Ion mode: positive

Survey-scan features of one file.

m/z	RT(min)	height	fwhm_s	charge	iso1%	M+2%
620.080	4.06	1.2e1	4	-	-	-
954.130	4.06	8.1e0	6	-	-	-
293.066	4.08	4.9e1	3	-	-	-
581.156	4.08	5.3e1	4	-	-	-
434.021	4.08	5.1e1	3	-	-	-
436.013	4.09	2.8e1	4	-	-	-
465.106	4.11	2.8e1	2	-	-	-
481.109	4.11	2.5e1	3	-	-	-
130.971	4.12	2.6e1	5	-	-	-
186.961	4.12	1.5e1	5	-	-	-
1067.175	4.13	1.8e1	3	-	-	-
375.135	4.13	1.3e1	4	-	-	-
774.188	4.14	4.4e1	3	-	-	-
1695.459	4.14	2.3e1	4	-	-	-
569.168	4.15	3.7e1	3	-	-	-
592.620	4.15	3.0e1	4	-	-	-
653.204	4.15	1.6e1	3	-	-	-
141.061	4.15	1.6e1	3	-	-	-
1153.284	4.15	1.1e1	3	-	-	-
115.963	4.15	6.1e0	6	-	-	-
664.072	4.16	3.5e1	4	-	-	-
957.147	4.16	2.1e1	4	-	-	-
592.264	4.16	2.1e1	3	-	-	-
141.958	4.16	2.1e1	8	-	-	-
666.089	4.16	1.4e1	5	-	-	-
708.062	4.16	1.3e1	4	-	-	-
664.084	4.17	4.9e1	5	-	-	-
111.017	4.18	1.4e1	3	-	-	-
113.968	4.19	3.3e1	4	-	-	-
110.018	4.20	8.1e0	7	-	-	-
598.166	4.21	4.0e1	3	-	-	-
758.215	4.21	1.6e1	4	-	-	-
177.051	4.21	1.5e1	7	-	-	-
158.004	4.21	1.3e1	9	-	-	-
757.225	4.22	5.3e1	3	-	-	-
577.159	4.22	2.7e1	4	-	-	-
593.142	4.25	3.5e1	6	-	-	-
449.108	4.26	4.9e1	5	-	-	-
986.186	4.26	9.1e0	5	-	-	-
633.127	4.27	3.5e1	5	-	-	-
1211.324	4.27	2.9e1	4	-	-	-
1838.403	4.28	3.0e1	3	-	-	-
595.546	4.28	2.5e1	3	-	-	-
529.045	4.29	2.9e1	5	-	-	-
536.229	4.30	5.1e1	2	-	-	-
918.372	4.30	2.6e1	4	-	-	-
339.073	4.31	5.3e1	4	-	-	-
141.962	4.31	2.6e1	5	-	-	-
594.165	4.32	2.6e1	3	-	-	-
130.968	4.33	4.4e1	7	-	-	-
113.966	4.33	4.1e1	12	-	-	-
815.228	4.35	2.2e1	3	-	-	-
112.018	4.35	1.1e1	6	-	-	-
186.965	4.35	2.8e1	5	-	-	-
609.297	4.35	2.2e1	5	-	-	-
128.954	4.36	3.4e1	10	-	-	-
742.195	4.36	1.1e1	4	-	-	-
799.468	4.36	1.1e1	4	-	-	-
395.095	4.37	3.8e1	4	-	-	-
612.175	4.37	2.6e1	3	-	-	-
519.234	4.37	1.3e1	5	-	-	-
1575.409	4.41	2.7e1	2	-	-	-
732.644	4.41	1.1e1	3	-	-	-
791.231	4.41	5.3e1	3	-	-	-
663.130	4.41	2.4e1	5	-	-	-
840.136	4.41	2.4e1	4	-	-	-
1288.239	4.41	8.1e0	2	-	-	-
724.096	4.41	7.1e0	4	-	-	-
1464.294	4.42	3.4e1	3	-	-	-
657.179	4.42	2.4e1	3	-	-	-
625.578	4.42	1.9e1	4	-	-	-
558.065	4.42	8.0e0	5	-	-	-
785.192	4.43	4.1e1	4	-	-	-
421.062	4.43	1.6e1	3	-	-	-
753.064	4.43	1.3e1	4	-	-	-
340.066	4.44	1.8e1	2	-	-	-
182.974	4.44	8.1e0	5	-	-	-
804.777	4.46	1.5e1	4	-	-	-
114.973	4.46	7.1e0	6	-	-	-
128.954	4.46	3.2e1	5	-	-	-
209.082	4.46	1.7e1	3	-	-	-
186.957	4.47	2.0e1	3	-	-	-
111.021	4.48	2.8e1	14	-	-	-
158.005	4.49	1.5e1	4	-	-	-
736.747	4.50	5.1e1	5	3	140	-
802.231	4.50	4.8e1	3	-	-	-
497.240	4.50	1.8e1	4	-	-	-
783.190	4.50	1.2e1	4	-	-	-
682.135	4.52	3.3e1	4	-	-	-
110.020	4.53	1.1e1	8	-	-	-
201.118	4.53	1.0e1	6	-	-	-
169.978	4.53	8.1e0	5	-	-	-
186.962	4.54	3.0e1	9	-	-	-
415.112	4.54	2.3e1	4	-	-	-
211.099	4.54	1.1e1	4	-	-	-
962.292	4.56	1.8e1	3	-	-	-
610.199	4.57	2.0e1	3	-	-	-
540.232	4.57	9.1e0	4	-	-	-
577.165	4.58	4.9e1	12	-	-	-
113.966	4.58	4.3e1	11	-	-	-
141.963	4.58	3.9e1	12	-	-	-
607.161	4.58	9.1e0	3	-	-	-
130.970	4.60	4.9e1	32	-	-	-
158.010	4.60	1.1e1	3	-	-	-
363.146	4.61	4.2e1	3	-	-	-
461.774	4.61	3.8e1	3	-	-	-
756.330	4.61	3.3e1	3	-	-	-
163.138	4.62	5.3e1	4	-	-	-
233.085	4.63	4.9e1	3	-	-	-
186.958	4.63	2.2e1	5	-	-	-
369.128	4.63	4.5e1	2	-	-	-
677.205	4.63	1.0e1	7	-	-	-
137.061	4.64	5.3e1	3	-	-	-
559.163	4.64	3.3e1	3	-	-	-
193.089	4.64	2.6e1	3	-	-	-
145.049	4.64	7.1e0	3	-	-	-
670.194	4.65	4.2e1	5	-	-	-
596.175	4.66	5.4e1	7	-	-	-
610.206	4.66	3.1e1	5	-	-	-
704.270	4.67	4.1e1	3	-	-	-
148.053	4.67	3.3e1	3	-	-	-
289.995	4.68	4.1e1	5	-	-	-
375.007	4.68	2.0e1	3	-	-	-
705.259	4.68	2.0e1	3	-	-	-
607.168	4.68	1.3e1	6	-	-	-
141.959	4.69	3.4e1	3	-	-	-
637.193	4.69	9.1e0	2	-	-	-
263.096	4.70	3.0e1	2	-	-	-
209.089	4.70	1.0e1	5	-	-	-
128.954	4.72	4.5e1	8	-	-	-
448.106	4.72	1.6e1	4	-	-	-
579.178	4.72	1.0e1	4	-	-	-
437.986	4.74	2.5e1	3	-	-	-
143.962	4.74	7.1e0	5	-	-	-
625.190	4.74	4.4e1	7	-	-	-
581.169	4.74	1.0e1	5	-	-	-
114.976	4.75	7.1e0	7	-	-	-
110.019	4.76	1.2e1	7	-	-	-
698.747	4.76	1.1e1	5	3	123	-
554.249	4.77	9.1e0	5	-	-	-
787.211	4.78	4.6e1	3	-	-	-
113.965	4.78	4.1e1	7	-	-	-
447.230	4.79	9.1e0	5	-	-	-
171.992	4.79	7.1e0	3	-	-	-
111.021	4.80	4.2e1	10	-	-	-
503.191	4.80	1.8e1	6	-	-	-
112.018	4.80	1.4e1	8	-	-	-
596.172	4.81	3.6e1	6	-	-	-
759.365	4.81	1.2e1	4	-	-	-
100.511	4.81	8.1e0	4	-	-	-
158.001	4.82	1.5e1	6	-	-	-
823.203	4.83	5.0e1	3	-	-	-
165.059	4.83	4.8e1	3	-	-	-
758.034	4.83	3.2e1	3	3	139	-
679.095	4.83	2.8e1	2	-	-	-
809.707	4.83	7.1e0	5	-	-	-
428.072	4.84	2.6e1	4	-	-	-
744.598	4.84	2.0e1	3	-	-	-
395.193	4.84	1.8e1	4	-	-	-
1542.430	4.85	5.2e1	4	-	-	-
1602.430	4.85	4.9e1	3	-	-	-
833.222	4.85	3.5e1	5	1	32	-
195.067	4.85	3.3e1	4	-	-	-
763.194	4.85	1.8e1	5	-	-	-
1564.358	4.85	1.7e1	3	-	-	-
1656.354	4.85	1.1e1	3	-	-	-
1512.434	4.85	2.3e1	3	-	-	-
1104.199	4.85	1.1e1	3	-	-	-
1264.368	4.86	5.3e1	3	-	-	-
624.292	4.86	3.7e1	3	-	-	-
798.680	4.86	1.8e1	4	-	-	-
824.631	4.86	1.1e1	2	-	-	-
1594.350	4.87	4.7e1	6	1	79	-
1543.445	4.87	3.0e1	3	-	-	-
798.168	4.88	4.1e1	5	-	-	-
413.074	4.88	2.9e1	5	-	-	-
787.205	4.88	1.7e1	4	-	-	-
413.582	4.88	8.1e0	4	-	-	-
793.217	4.89	4.5e1	5	-	-	-
809.182	4.89	2.0e1	3	-	-	-
729.698	4.90	1.4e1	5	-	-	-
141.962	4.90	3.5e1	4	-	-	-
186.964	4.90	2.7e1	2	-	-	-
875.222	4.90	1.2e1	4	-	-	-
729.512	4.91	1.5e1	3	-	-	-
732.172	4.91	9.1e0	4	-	-	-
113.968	4.92	3.9e1	7	-	-	-
641.186	4.92	1.6e1	5	-	-	-
597.190	4.93	1.2e1	3	-	-	-
789.170	4.94	2.5e1	4	-	-	-
114.972	4.94	1.1e1	4	-	-	-
127.038	4.95	9.1e0	4	-	-	-
102.095	4.96	7.1e0	5	-	-	-
355.123	4.96	4.9e1	5	-	-	-
112.018	4.96	1.5e1	9	-	-	-
114.975	4.97	1.1e1	4	-	-	-
672.191	4.98	5.1e1	3	-	-	-
624.284	4.98	4.5e1	10	-	-	-
100.510	4.98	1.2e1	2	-	-	-
130.967	4.99	4.1e1	16	-	-	-
803.239	4.99	3.2e1	4	-	-	-
169.981	4.99	1.5e1	8	-	-	-
156.969	4.99	9.1e0	6	-	-	-
115.966	4.99	6.5e0	5	-	-	-
285.176	5.00	3.0e1	3	-	-	-
137.065	5.00	6.1e0	3	-	-	-
171.990	5.01	7.1e0	5	-	-	-
626.282	5.01	7.1e0	4	-	-	-
569.821	5.02	4.4e1	4	-	-	-
371.213	5.02	3.3e1	4	-	-	-
1330.293	5.02	2.6e1	3	-	-	-
649.249	5.02	2.5e1	4	-	-	-
734.128	5.02	2.0e1	4	-	-	-
738.123	5.03	4.5e1	3	-	-	-
186.963	5.03	3.1e1	8	-	-	-
661.177	5.03	2.4e1	4	-	-	-
331.092	5.04	4.8e1	3	-	-	-
559.179	5.05	2.4e1	2	-	-	-
130.010	5.06	7.1e0	6	-	-	-
706.306	5.07	1.9e1	3	-	-	-
449.114	5.07	6.9e0	4	-	-	-
689.220	5.08	1.9e1	5	-	-	-
127.040	5.10	3.0e1	3	-	-	-
537.252	5.10	1.5e1	4	-	-	-
113.966	5.11	4.5e1	12	-	-	-
177.057	5.11	3.8e1	4	-	-	-
318.034	5.11	3.0e1	5	-	-	-
145.052	5.11	2.2e1	5	-	-	-
836.242	5.11	7.1e0	5	-	-	-
351.075	5.12	4.1e1	4	-	-	-
358.276	5.12	2.8e1	2	-	-	-
570.201	5.13	3.6e1	3	-	-	-
171.995	5.13	1.0e1	13	-	-	-
186.964	5.14	3.7e1	4	-	-	-
793.195	5.14	1.2e1	3	-	-	-
115.966	5.14	1.1e1	5	-	-	-
130.008	5.14	6.5e0	5	-	-	-
128.953	5.15	4.1e1	9	-	-	-
799.180	5.17	4.4e1	4	-	-	-
588.335	5.18	5.1e1	5	-	-	-
141.959	5.18	3.1e1	4	-	-	-
607.172	5.18	2.7e1	3	-	-	-
112.016	5.18	1.9e1	14	-	-	-
655.202	5.18	3.6e1	3	-	-	-
110.020	5.18	1.3e1	8	-	-	-
297.227	5.19	3.0e1	2	-	-	-
145.931	5.19	7.1e0	7	-	-	-
477.293	5.20	3.3e1	2	-	-	-
357.136	5.20	3.2e1	5	-	-	-
186.958	5.20	2.8e1	12	-	-	-
351.080	5.21	3.3e1	4	-	-	-
777.230	5.22	2.2e1	3	-	-	-
786.709	5.22	1.3e1	2	-	-	-
401.172	5.23	3.7e1	4	-	-	-
105.036	5.23	3.6e1	3	-	-	-
169.977	5.23	1.3e1	4	-	-	-
102.093	5.23	8.1e0	6	-	-	-
550.259	5.24	3.0e1	7	-	-	-
111.979	5.24	1.0e1	4	-	-	-
891.194	5.25	3.6e1	4	-	-	-
801.231	5.25	2.7e1	3	-	-	-
220.174	5.25	1.7e1	3	-	-	-
1040.213	5.27	4.4e1	4	-	-	-
1351.329	5.27	3.6e1	2	-	-	-
1321.328	5.27	9.6e0	4	-	-	-
830.182	5.28	3.4e1	4	-	-	-
633.078	5.28	2.8e1	3	-	-	-
509.132	5.28	2.2e1	4	-	-	-
538.264	5.28	1.4e1	5	-	-	-
100.508	5.28	9.1e0	3	-	-	-
111.986	5.28	9.1e0	4	-	-	-
1533.331	5.29	2.3e1	3	-	-	-
592.070	5.29	4.9e1	6	-	-	-
1477.398	5.29	2.3e1	2	-	-	-
1478.423	5.29	2.3e1	4	-	-	-
1042.231	5.29	2.3e1	3	-	-	-
1017.274	5.30	2.5e1	3	-	-	-
590.067	5.30	1.8e1	6	-	-	-
713.240	5.30	1.6e1	4	-	-	-
636.057	5.31	1.4e1	4	-	-	-
771.225	5.32	3.1e1	4	-	-	-
999.246	5.32	2.4e1	4	-	-	-
507.119	5.33	5.2e1	2	1	34	-
171.992	5.33	1.1e1	3	-	-	-
351.078	5.34	5.3e1	3	-	-	-
845.222	5.34	4.8e1	4	-	-	-
803.244	5.34	1.4e1	6	-	-	-
195.143	5.34	4.9e1	3	-	-	-
177.132	5.35	1.2e1	3	-	-	-
110.025	5.35	8.4e0	4	-	-	-
625.179	5.36	1.3e1	5	-	-	-
130.970	5.37	5.1e1	23	-	-	-
115.966	5.37	1.2e1	5	-	-	-
113.964	5.38	3.3e1	3	-	-	-
835.277	5.39	4.9e1	2	-	-	-
112.019	5.39	2.0e1	3	-	-	-
867.282	5.39	1.4e1	5	-	-	-
479.281	5.39	7.1e0	3	-	-	-
177.062	5.39	1.2e1	4	-	-	-
815.211	5.41	7.1e0	4	-	-	-
145.931	5.42	1.2e1	6	-	-	-
112.016	5.43	1.6e1	6	-	-	-
773.202	5.43	1.1e1	4	-	-	-
159.968	5.45	1.1e1	13	-	-	-
158.005	5.46	1.7e1	5	-	-	-
175.153	5.47	3.5e1	5	-	-	-
741.214	5.48	2.8e1	7	-	-	-
625.190	5.49	1.4e1	2	-	-	-
495.157	5.50	4.8e1	5	-	-	-
169.980	5.50	1.3e1	4	-	-	-
711.203	5.50	2.0e1	4	-	-	-
156.975	5.50	8.1e0	5	-	-	-
964.295	5.51	2.0e1	3	-	-	-
717.201	5.51	1.5e1	4	-	-	-
531.128	5.51	9.1e0	5	-	-	-
736.228	5.52	3.1e1	6	-	-	-
672.199	5.52	2.9e1	4	-	-	-
764.196	5.52	1.3e1	4	-	-	-
768.251	5.52	1.3e1	3	-	-	-
671.207	5.53	4.8e1	4	-	-	-
771.215	5.53	4.7e1	5	1	45	-
285.172	5.53	2.8e1	5	-	-	-
177.053	5.53	1.2e1	8	-	-	-
127.043	5.53	9.1e0	9	-	-	-
790.145	5.54	2.1e1	5	-	-	-
592.213	5.56	2.1e1	5	-	-	-
574.171	5.56	1.5e1	3	-	-	-
583.165	5.56	1.0e1	5	-	-	-
433.249	5.57	4.4e1	3	-	-	-
182.988	5.57	9.1e0	4	-	-	-
494.141	5.58	1.8e1	4	-	-	-
317.246	5.58	1.8e1	4	-	-	-
100.513	5.58	1.3e1	6	-	-	-
823.255	5.58	1.3e1	5	-	-	-
171.997	5.59	1.1e1	5	-	-	-
130.968	5.61	4.2e1	10	-	-	-
581.215	5.61	1.4e1	6	-	-	-
720.222	5.62	5.3e1	4	-	-	-
997.313	5.63	2.0e1	5	-	-	-
563.286	5.64	2.9e1	4	-	-	-
111.523	5.64	7.9e0	13	-	-	-
766.320	5.66	2.0e1	3	-	-	-
429.139	5.66	1.3e1	5	-	-	-
551.150	5.67	1.7e1	3	-	-	-
743.259	5.67	1.7e1	4	-	-	-
112.019	5.67	2.0e1	10	-	-	-
145.939	5.68	9.6e0	4	-	-	-
493.143	5.69	5.1e1	10	1	40	-
773.255	5.72	4.2e1	4	1	44	-
580.145	5.72	2.3e1	5	-	-	-
100.510	5.72	1.2e1	8	-	-	-
741.209	5.72	3.0e1	2	-	-	-
671.196	5.72	2.2e1	6	-	-	-
156.973	5.73	6.9e0	4	-	-	-
492.138	5.75	1.3e1	4	-	-	-
1572.464	5.78	2.6e1	4	-	-	-
659.167	5.78	2.5e1	4	-	-	-
171.999	5.78	1.4e1	5	-	-	-
565.178	5.78	1.2e1	3	-	-	-
102.018	5.78	9.1e0	5	-	-	-
111.985	5.79	1.8e1	5	-	-	-
130.968	5.80	4.7e1	6	-	-	-
100.506	5.81	8.1e0	4	-	-	-
831.209	5.82	3.2e1	4	-	-	-
219.109	5.82	2.9e1	4	-	-	-
759.229	5.83	3.6e1	4	-	-	-
158.005	5.83	1.7e1	6	-	-	-
186.959	5.83	3.4e1	8	-	-	-
141.963	5.84	4.4e1	26	-	-	-
210.025	5.85	2.2e1	3	-	-	-
847.258	5.85	8.1e0	3	-	-	-
401.132	5.88	3.8e1	3	-	-	-
111.983	5.88	1.2e1	4	-	-	-
121.031	5.89	4.1e1	4	-	-	-
789.343	5.89	2.4e1	4	-	-	-
154.990	5.89	1.2e1	5	-	-	-
527.153	5.93	2.2e1	5	-	-	-
340.137	5.93	1.5e1	3	-	-	-
689.205	5.94	2.3e1	6	-	-	-
791.216	5.94	1.0e1	3	-	-	-
331.158	5.94	1.0e1	4	-	-	-
110.020	5.94	1.7e1	5	-	-	-
186.963	5.97	3.3e1	7	-	-	-
745.195	5.97	2.8e1	4	-	-	-
685.188	5.97	2.2e1	4	-	-	-
211.138	5.98	5.0e1	4	-	-	-
171.997	5.99	1.2e1	6	-	-	-
925.296	6.00	1.1e1	6	-	-	-
186.960	6.00	3.9e1	9	-	-	-
1209.235	6.01	1.2e1	6	-	-	-
469.119	6.03	4.3e1	3	-	-	-
126.959	6.05	7.1e0	3	-	-	-
775.218	6.05	4.5e1	4	-	-	-
158.008	6.06	1.2e1	3	-	-	-
353.098	6.08	2.9e1	4	-	-	-
671.208	6.09	4.2e1	4	-	-	-
331.086	6.09	3.4e1	4	-	-	-
982.868	6.09	2.5e1	6	-	-	-
111.521	6.09	1.0e1	3	-	-	-
156.967	6.11	1.3e1	6	-	-	-
